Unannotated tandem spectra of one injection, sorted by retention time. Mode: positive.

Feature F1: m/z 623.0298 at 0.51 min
high [above 40% of base peak]: 540.005 / 623.031 / 477.989 / 413.988 / 393.972 / 476.001 / 166.084 / 331.959 / 245.938 | mid [10-40%]: 267.939

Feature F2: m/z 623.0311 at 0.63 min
high [above 40% of base peak]: 166.087 / 623.030 / 540.005 / 477.989 / 143.072 / 203.090 / 455.984 / 185.080 / 413.974 | mid [10-40%]: 393.970

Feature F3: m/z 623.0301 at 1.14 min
high [above 40% of base peak]: 623.030 / 540.003 / 477.991 | mid [10-40%]: 331.951 / 455.983 / 393.969 / 475.993 / 415.973 / 204.974 / 413.978

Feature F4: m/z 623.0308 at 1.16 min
high [above 40% of base peak]: 540.005 / 623.031 / 558.014 / 455.986 / 477.986 / 475.995 | mid [10-40%]: 393.970 / 351.962 / 413.978 / 269.932

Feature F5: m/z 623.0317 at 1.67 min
high [above 40% of base peak]: 623.031 / 540.005 / 477.986 / 475.997 / 455.987 / 393.972 | mid [10-40%]: 329.960 / 331.956 / 558.018 / 289.943

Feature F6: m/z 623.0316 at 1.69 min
high [above 40% of base peak]: 623.030 / 540.007 / 477.989 / 475.998 / 558.016 | mid [10-40%]: 393.970 / 455.986 / 329.960 / 413.975 / 373.962

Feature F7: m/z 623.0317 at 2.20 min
high [above 40% of base peak]: 623.031 / 540.006 | mid [10-40%]: 477.986 / 475.994 / 413.976 / 455.985 / 269.936 / 393.967 / 290.925 / 415.971

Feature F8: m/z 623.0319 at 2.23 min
high [above 40% of base peak]: 623.030 / 540.008 | mid [10-40%]: 477.992 / 455.985 / 558.018 / 393.969 / 351.964 / 475.992 / 541.004 / 287.948

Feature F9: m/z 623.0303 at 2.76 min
high [above 40% of base peak]: 540.002 / 623.029 / 393.972 / 558.022 / 413.974 / 455.986 | mid [10-40%]: 415.970 / 331.953 / 477.992 / 351.956

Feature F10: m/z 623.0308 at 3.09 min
high [above 40% of base peak]: 623.029 / 540.004 / 477.988 / 475.993 / 393.969 / 558.013 | mid [10-40%]: 415.971 / 269.938 / 391.971 / 413.975

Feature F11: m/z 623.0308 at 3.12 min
high [above 40% of base peak]: 623.031 / 540.004 / 558.013 / 475.996 / 477.990 / 393.970 | mid [10-40%]: 455.985 / 331.957 / 291.939 / 284.109

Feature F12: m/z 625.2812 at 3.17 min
high [above 40% of base peak]: 622.028 | mid [10-40%]: 623.034 / 625.282 / 477.986 / 393.964 / 331.954 / 444.208 / 558.023 / 475.987 | low [below 10%]: 540.004

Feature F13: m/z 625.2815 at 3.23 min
high [above 40% of base peak]: 622.028 / 625.279 / 623.032 | mid [10-40%]: 260.091 / 397.211 / 444.208 / 540.006 / 475.995 / 331.130 / 229.115

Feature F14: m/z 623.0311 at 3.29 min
high [above 40% of base peak]: 623.033 / 397.207 / 300.154 | mid [10-40%]: 540.004 / 477.991 / 289.939 / 558.019 / 203.104 / 393.969 / 195.114

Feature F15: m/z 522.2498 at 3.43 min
high [above 40% of base peak]: 213.123 / 279.134 / 486.222 / 228.100 / 468.218 / 117.073 / 195.072 / 504.228 | mid [10-40%]: 171.083 / 343.164

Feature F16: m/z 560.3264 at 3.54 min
high [above 40% of base peak]: 543.300 / 560.323 | mid [10-40%]: 544.302 / 300.155 / 247.109 / 215.136 / 159.089 / 229.158 / 203.104 / 155.067

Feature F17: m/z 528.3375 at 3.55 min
high [above 40% of base peak]: 203.103 / 525.288 | mid [10-40%]: 526.291 / 528.335 / 213.159 / 185.166 / 326.242 / 204.106 / 316.183 / 229.154

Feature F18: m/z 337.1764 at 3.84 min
high [above 40% of base peak]: 182.081 / 164.071 | mid [10-40%]: 136.075 / 124.075 / 183.085 | low [below 10%]: 165.074 / 137.077 / 173.122 / 138.094 / 122.058

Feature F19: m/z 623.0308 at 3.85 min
high [above 40% of base peak]: 540.005 / 623.032 / 477.993 / 413.981 / 558.018 / 455.991 / 343.164 / 621.334 | mid [10-40%]: 269.937 / 415.975

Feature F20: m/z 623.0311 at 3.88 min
high [above 40% of base peak]: 623.032 / 540.004 / 393.969 / 475.993 / 303.133 | mid [10-40%]: 477.988 / 455.989 / 413.973 / 257.123 / 558.011

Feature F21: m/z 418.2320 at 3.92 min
high [above 40% of base peak]: 418.233 / 294.157 / 193.098 | mid [10-40%]: 249.160 / 205.098 / 159.092 / 219.110 / 166.088 / 319.167 / 275.136

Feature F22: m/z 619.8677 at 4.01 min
high [above 40% of base peak]: 540.007 / 488.248 / 617.360 | mid [10-40%]: 187.108 / 177.105 / 415.254 / 558.014 / 185.088 / 120.082 / 195.125

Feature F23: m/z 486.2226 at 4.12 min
high [above 40% of base peak]: 349.140 | mid [10-40%]: 345.143 / 484.301 / 182.080 / 138.091 / 350.140 / 486.220 / 229.153 / 168.066 / 156.079

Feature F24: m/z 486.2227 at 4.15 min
high [above 40% of base peak]: 349.140 / 484.301 | mid [10-40%]: 345.144 / 229.154 / 138.092 / 182.082 / 350.141 / 168.068 / 486.224 / 156.077

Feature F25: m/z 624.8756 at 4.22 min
high [above 40% of base peak]: 622.029 | mid [10-40%]: 623.032 / 540.004 | low [below 10%]: 215.140 / 455.989 / 317.143 / 229.151 / 590.312 / 558.019 / 240.129

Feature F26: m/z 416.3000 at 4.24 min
high [above 40% of base peak]: 416.302 | mid [10-40%]: 294.136 | low [below 10%]: 111.067 / 109.099 / 295.144 / 145.102 / 414.245 / 166.083 / 235.124 / 397.269

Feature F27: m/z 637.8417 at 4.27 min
high [above 40% of base peak]: 229.155 | mid [10-40%]: 333.060 / 230.158 / 583.307 / 355.163 / 601.320 | low [below 10%]: 517.307 / 545.305 / 584.311 / 226.120

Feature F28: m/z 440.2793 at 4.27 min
high [above 40% of base peak]: 360.274 | mid [10-40%]: 440.281 / 361.278 | low [below 10%]: 362.276 / 422.265 / 404.275 / 360.354 / 283.191 / 145.103 / 150.054

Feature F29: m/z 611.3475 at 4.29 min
high [above 40% of base peak]: 245.114 | mid [10-40%]: 395.263 / 296.194 / 197.129 / 246.116 | low [below 10%]: 342.183 / 169.132 / 101.070 / 611.344 / 583.324

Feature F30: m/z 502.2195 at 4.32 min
high [above 40% of base peak]: 345.144 / 348.131 | mid [10-40%]: 346.146 / 349.132 / 138.090 | low [below 10%]: 502.214 / 348.176 / 229.097 / 347.123 / 347.158

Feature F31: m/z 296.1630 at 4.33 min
high [above 40% of base peak]: 296.163 / 124.076 / 125.083 / 285.158 | mid [10-40%]: 164.072 / 211.122 / 110.059 / 126.091 / 136.076 / 283.143

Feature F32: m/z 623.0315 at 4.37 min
high [above 40% of base peak]: 623.030 / 540.004 / 455.990 / 475.994 / 477.990 | mid [10-40%]: 393.972 / 373.171 / 558.013 / 621.313 / 301.153

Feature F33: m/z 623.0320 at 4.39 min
high [above 40% of base peak]: 623.034 / 540.004 / 590.304 / 373.176 / 331.955 / 464.214 / 558.012 | mid [10-40%]: 621.332 / 415.970 / 393.978

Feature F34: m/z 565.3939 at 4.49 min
high [above 40% of base peak]: 565.391 | mid [10-40%]: 563.354 / 563.312 / 175.119 / 158.093 | low [below 10%]: 319.240 / 529.324 / 229.128 / 285.117 / 562.334

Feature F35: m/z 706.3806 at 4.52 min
high [above 40% of base peak]: 706.380 / 343.164 | mid [10-40%]: 459.234 / 458.227 / 344.169 / 273.160 / 465.289 / 358.173 / 370.177 / 414.237

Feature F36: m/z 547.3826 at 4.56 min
high [above 40% of base peak]: 547.385 | mid [10-40%]: 175.121 / 530.351 / 158.094 / 545.345 | low [below 10%]: 512.355 / 116.069 / 513.346 / 470.324 / 229.160

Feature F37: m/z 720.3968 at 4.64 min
high [above 40% of base peak]: 720.396 / 343.166 | mid [10-40%]: 473.250 / 472.245 / 428.260 / 344.168 / 273.161 / 148.076 | low [below 10%]: 371.184 / 370.174

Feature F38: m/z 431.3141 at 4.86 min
high [above 40% of base peak]: 413.310 / 147.124 / 415.316 / 211.147 / 255.205 / 357.246 / 179.068 / 397.307 / 395.207 / 157.106

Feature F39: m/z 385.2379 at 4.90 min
high [above 40% of base peak]: 365.317 | mid [10-40%]: 366.321 / 348.289 | low [below 10%]: 383.326 / 367.325 / 349.293 / 287.203 / 105.068 / 369.242 / 330.272

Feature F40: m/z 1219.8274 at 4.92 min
high [above 40% of base peak]: 813.554 / 389.273 / 353.252 / 814.557 / 371.262 / 390.274 / 354.253 / 335.238 / 815.560 / 372.263

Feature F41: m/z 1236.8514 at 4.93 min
high [above 40% of base peak]: 389.270 / 830.580 / 424.306 / 353.249 / 831.582 | mid [10-40%]: 407.281 / 429.262 / 371.259 / 390.272 / 425.310

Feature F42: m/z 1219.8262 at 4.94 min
high [above 40% of base peak]: 389.271 / 353.250 / 813.555 / 371.260 / 407.281 / 814.557 | mid [10-40%]: 390.273 / 354.252 / 335.238 / 372.262

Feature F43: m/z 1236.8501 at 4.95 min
high [above 40% of base peak]: 407.280 / 429.262 / 830.577 / 389.269 / 424.306 | mid [10-40%]: 831.581 / 353.247 / 835.531 / 408.283 / 371.257

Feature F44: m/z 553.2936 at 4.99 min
high [above 40% of base peak]: 553.295 | low [below 10%]: 122.029 / 135.116 / 145.104 / 144.101 / 130.087 / 247.165 / 551.248 / 379.317 / 498.326

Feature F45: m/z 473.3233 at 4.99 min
high [above 40% of base peak]: 473.325 | low [below 10%]: 327.199 / 201.119 / 149.132 / 193.128

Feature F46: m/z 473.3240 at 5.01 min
high [above 40% of base peak]: 473.322 | mid [10-40%]: 471.305 | low [below 10%]: 147.113 / 471.370 / 173.020 / 470.291 / 177.095 / 133.104

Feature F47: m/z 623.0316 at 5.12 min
high [above 40% of base peak]: 623.030 / 621.290 / 540.008 | mid [10-40%]: 277.217 / 351.958 / 180.101 / 291.936 / 477.991 / 393.968 / 299.138

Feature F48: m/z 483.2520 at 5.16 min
high [above 40% of base peak]: 162.112 | mid [10-40%]: 483.252 / 163.116 | low [below 10%]: 173.104 / 424.182 / 159.116 / 103.040 / 158.105 / 185.132 / 373.279

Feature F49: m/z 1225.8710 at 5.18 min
high [above 40% of base peak]: 373.278 / 817.585 / 355.266 / 818.588 / 374.278 / 356.268 | mid [10-40%]: 819.590 / 391.284 | low [below 10%]: 375.281 / 357.269

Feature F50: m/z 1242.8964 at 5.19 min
high [above 40% of base peak]: 373.275 / 834.609 / 426.322 | mid [10-40%]: 355.264 / 835.611 / 817.581 / 374.278 / 427.325 / 818.584 / 391.285

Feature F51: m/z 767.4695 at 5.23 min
high [above 40% of base peak]: 359.183 | mid [10-40%]: 360.188 / 260.251 | low [below 10%]: 361.188 / 359.262 / 407.276 / 373.279 / 356.266 / 426.323 / 165.093

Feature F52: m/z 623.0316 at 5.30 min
high [above 40% of base peak]: 623.030 / 540.005 | mid [10-40%]: 621.295 / 558.007 / 393.977 / 134.058 / 475.991 / 353.952 / 540.998 / 351.951

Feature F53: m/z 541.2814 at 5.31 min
high [above 40% of base peak]: 541.282 / 416.197 / 417.200 / 358.191 | mid [10-40%]: 418.209 / 344.176 / 345.183 / 342.164 / 343.169 / 165.091

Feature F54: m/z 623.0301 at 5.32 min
high [above 40% of base peak]: 621.290 / 623.033 / 540.005 | mid [10-40%]: 603.275 / 448.182 / 466.194 / 467.198 / 477.988 / 315.133 / 526.270

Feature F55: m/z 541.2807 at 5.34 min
high [above 40% of base peak]: 541.281 / 416.197 | mid [10-40%]: 358.191 / 343.169 / 459.347 / 344.174 / 402.180 / 357.173 / 460.346 / 359.192

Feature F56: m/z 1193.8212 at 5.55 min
high [above 40% of base peak]: 413.268 | mid [10-40%]: 803.546 / 414.270 / 804.548 | low [below 10%]: 373.274 / 391.285 / 805.550 / 415.272 / 355.263 / 408.311

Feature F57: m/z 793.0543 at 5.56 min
high [above 40% of base peak]: 391.285 / 373.274 / 413.267 / 355.262 / 408.311 | mid [10-40%]: 414.269 / 374.276 / 356.265 / 392.287 / 337.253

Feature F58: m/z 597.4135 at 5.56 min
high [above 40% of base peak]: 391.285 / 355.263 / 373.274 / 413.268 / 392.288 | mid [10-40%]: 337.252 / 356.267 / 414.269 / 374.275 / 408.309

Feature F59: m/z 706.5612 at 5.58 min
high [above 40% of base peak]: 316.285 | mid [10-40%]: 274.275 / 317.287 / 280.262 | low [below 10%]: 298.274 / 256.262 / 318.292 / 316.345 / 229.154 / 275.277

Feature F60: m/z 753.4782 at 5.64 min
high [above 40% of base peak]: 753.477 / 266.284 / 295.107 | mid [10-40%]: 267.289 / 353.111 / 284.289 / 470.191 / 335.103 | low [below 10%]: 282.271 / 395.158

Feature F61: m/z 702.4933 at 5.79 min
high [above 40% of base peak]: 288.290 / 270.280 | mid [10-40%]: 289.293 | low [below 10%]: 702.491 / 240.270 / 271.283 / 252.270 / 699.351 / 119.086 / 272.282

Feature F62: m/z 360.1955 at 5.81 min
high [above 40% of base peak]: 360.196 | mid [10-40%]: 310.156 / 358.296 / 229.105 | low [below 10%]: 297.163 / 325.156 / 342.184 / 299.143 / 158.000 / 313.159

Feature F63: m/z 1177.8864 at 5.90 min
high [above 40% of base peak]: 357.282 / 785.595 / 358.283 | mid [10-40%]: 786.597 / 375.290 | low [below 10%]: 787.599 / 359.285 / 339.269 / 376.293 / 393.301

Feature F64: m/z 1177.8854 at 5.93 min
high [above 40% of base peak]: 357.279 | mid [10-40%]: 785.592 / 358.283 / 786.592 / 375.291 | low [below 10%]: 339.265 / 787.603 / 393.294 / 359.284 / 215.180

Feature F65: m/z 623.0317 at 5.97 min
high [above 40% of base peak]: 623.029 / 540.005 / 558.012 / 477.987 / 290.929 | mid [10-40%]: 415.968 / 457.990 / 353.958 / 309.951 / 291.936

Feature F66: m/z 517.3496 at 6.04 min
high [above 40% of base peak]: 517.350 | mid [10-40%]: 515.333 | low [below 10%]: 184.072

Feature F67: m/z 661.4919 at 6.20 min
high [above 40% of base peak]: 362.212 | mid [10-40%]: 364.208 / 661.489 / 363.216 / 314.192 | low [below 10%]: 345.201 / 327.184 / 344.202 / 365.215 / 282.279

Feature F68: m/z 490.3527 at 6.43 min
high [above 40% of base peak]: 490.352 | mid [10-40%]: 120.081 | low [below 10%]: 185.165 / 144.105 / 233.166 / 358.211 / 439.319 / 487.334 / 176.988 / 165.085

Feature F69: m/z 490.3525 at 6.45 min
high [above 40% of base peak]: 490.352 | mid [10-40%]: 120.081 | low [below 10%]: 144.100 / 358.213 / 183.146 / 119.086 / 233.167 / 161.133 / 487.366 / 457.324

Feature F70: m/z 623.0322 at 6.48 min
high [above 40% of base peak]: 623.032 / 324.290 | mid [10-40%]: 558.012 / 477.987 / 330.298 / 540.004 / 351.962 / 393.971 / 98.983 / 331.951

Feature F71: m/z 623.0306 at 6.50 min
high [above 40% of base peak]: 324.288 / 623.032 / 540.008 / 393.970 / 413.973 | mid [10-40%]: 558.017 / 475.988 / 455.988 / 291.942 / 289.940

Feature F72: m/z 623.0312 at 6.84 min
high [above 40% of base peak]: 623.028 / 540.006 / 558.012 | mid [10-40%]: 455.985 / 351.958 / 475.988 / 477.992 / 353.954 / 268.992 / 311.949

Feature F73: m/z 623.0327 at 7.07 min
high [above 40% of base peak]: 623.029 / 540.007 / 393.970 / 477.988 | mid [10-40%]: 475.991 / 331.955 / 558.014 / 311.944 / 413.968 / 415.969

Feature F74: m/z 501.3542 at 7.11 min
high [above 40% of base peak]: 501.354 | low [below 10%]: 498.424 / 499.372 / 145.100 / 184.007 / 165.089

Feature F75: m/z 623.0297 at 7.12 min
high [above 40% of base peak]: 623.030 / 540.005 / 475.991 / 558.018 | mid [10-40%]: 393.972 / 477.984 / 333.949 / 395.959 / 541.007 / 291.934

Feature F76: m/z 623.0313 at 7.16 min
high [above 40% of base peak]: 165.090 / 623.035 / 427.358 | mid [10-40%]: 540.000 / 477.986 / 558.015 / 413.981 / 621.424 / 155.010 | low [below 10%]: 411.977

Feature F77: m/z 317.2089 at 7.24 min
high [above 40% of base peak]: 317.209 | mid [10-40%]: 315.307 | low [below 10%]: 314.301

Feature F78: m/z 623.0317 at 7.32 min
high [above 40% of base peak]: 540.005 / 477.996 / 623.030 / 393.972 / 475.991 / 352.944 / 268.989 / 558.015 / 620.308 | mid [10-40%]: 287.956

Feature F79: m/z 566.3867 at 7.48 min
high [above 40% of base peak]: 165.091 / 427.356 | mid [10-40%]: 428.358 / 151.075 / 548.375 | low [below 10%]: 166.094 / 177.093 / 566.389 / 358.297 / 191.103

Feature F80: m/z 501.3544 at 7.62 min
high [above 40% of base peak]: 499.336 / 501.355 | mid [10-40%]: 327.291 / 211.046 | low [below 10%]: 498.337 / 111.074 / 273.216 / 133.088

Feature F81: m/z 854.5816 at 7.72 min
high [above 40% of base peak]: 854.583 / 291.230 | mid [10-40%]: 247.207 / 133.087 / 248.212 | low [below 10%]: 177.114 / 121.064 / 191.106 / 165.087 / 353.224

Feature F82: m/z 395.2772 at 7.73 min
high [above 40% of base peak]: 395.277 | mid [10-40%]: 393.236 | low [below 10%]: 169.024 / 338.309

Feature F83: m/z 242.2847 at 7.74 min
high [above 40% of base peak]: 201.185 / 242.283 | mid [10-40%]: 183.171 / 219.195 / 139.112 | low [below 10%]: 202.188 / 159.136 / 117.088 / 220.201

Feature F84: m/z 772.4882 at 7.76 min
high [above 40% of base peak]: 772.488 | mid [10-40%]: 768.537 | low [below 10%]: 751.525

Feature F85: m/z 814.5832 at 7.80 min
high [above 40% of base peak]: 353.247 / 355.262 / 814.581 / 371.258 / 743.525 / 797.557 | mid [10-40%]: 335.237 / 744.525 / 762.530 / 354.250

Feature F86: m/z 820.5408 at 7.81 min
high [above 40% of base peak]: 820.541 | mid [10-40%]: 431.279 / 353.243 | low [below 10%]: 411.241 / 816.585 / 817.589 / 364.296 / 818.827 / 335.240 / 110.069

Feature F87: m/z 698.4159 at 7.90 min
high [above 40% of base peak]: 698.418 | mid [10-40%]: 640.418 / 157.124 / 639.406 | low [below 10%]: 611.302

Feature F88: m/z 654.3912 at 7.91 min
high [above 40% of base peak]: 654.390 | mid [10-40%]: 595.377 / 213.162 / 359.156 / 357.145 / 596.381 | low [below 10%]: 652.398 / 319.225 / 568.277 / 199.091

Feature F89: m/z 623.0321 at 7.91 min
high [above 40% of base peak]: 623.031 / 477.991 / 558.018 / 540.003 / 319.225 / 475.988 | mid [10-40%]: 393.967 / 349.967 / 289.943 / 455.989

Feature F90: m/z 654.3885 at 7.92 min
high [above 40% of base peak]: 654.387 | mid [10-40%]: 213.069 / 405.183 / 596.381 / 595.383 / 243.119 / 234.981 / 199.152

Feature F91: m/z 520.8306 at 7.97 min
high [above 40% of base peak]: 184.074 | mid [10-40%]: 104.106 / 227.175 / 489.251 / 342.178 / 245.129 / 199.178 / 392.196 / 120.082 / 461.253

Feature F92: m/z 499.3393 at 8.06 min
high [above 40% of base peak]: 499.338 | low [below 10%]: 481.321

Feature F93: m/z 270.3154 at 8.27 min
high [above 40% of base peak]: 270.316 | low [below 10%]: 260.177

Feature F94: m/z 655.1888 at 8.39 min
high [above 40% of base peak]: 655.189 / 595.167 | mid [10-40%]: 596.169 / 597.164 / 495.152 / 598.164 / 599.158 / 497.153 / 495.092 | low [below 10%]: 493.098

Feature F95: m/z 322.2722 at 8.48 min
high [above 40% of base peak]: 322.272 / 321.241 | low [below 10%]: 322.449

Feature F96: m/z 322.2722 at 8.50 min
high [above 40% of base peak]: 322.270 / 321.240

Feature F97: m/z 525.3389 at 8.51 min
high [above 40% of base peak]: 525.338 | mid [10-40%]: 131.072 / 267.064 | low [below 10%]: 523.592 / 136.999

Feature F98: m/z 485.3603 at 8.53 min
high [above 40% of base peak]: 485.361 | mid [10-40%]: 483.341 | low [below 10%]: 132.081 / 342.247 / 313.269 / 466.379 / 465.378 / 159.094

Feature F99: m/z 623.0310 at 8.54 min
high [above 40% of base peak]: 165.091 / 623.031 / 447.382 / 540.008 | mid [10-40%]: 166.098 / 429.368 / 620.432 / 448.389 / 477.992 / 541.003

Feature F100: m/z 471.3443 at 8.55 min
high [above 40% of base peak]: 471.345 | mid [10-40%]: 471.399

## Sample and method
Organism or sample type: Homo sapiens
Instrument: maXis
Study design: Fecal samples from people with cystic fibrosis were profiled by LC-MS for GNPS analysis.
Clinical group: cystic fibrosis
Material: feces
Study: CF Fecal study
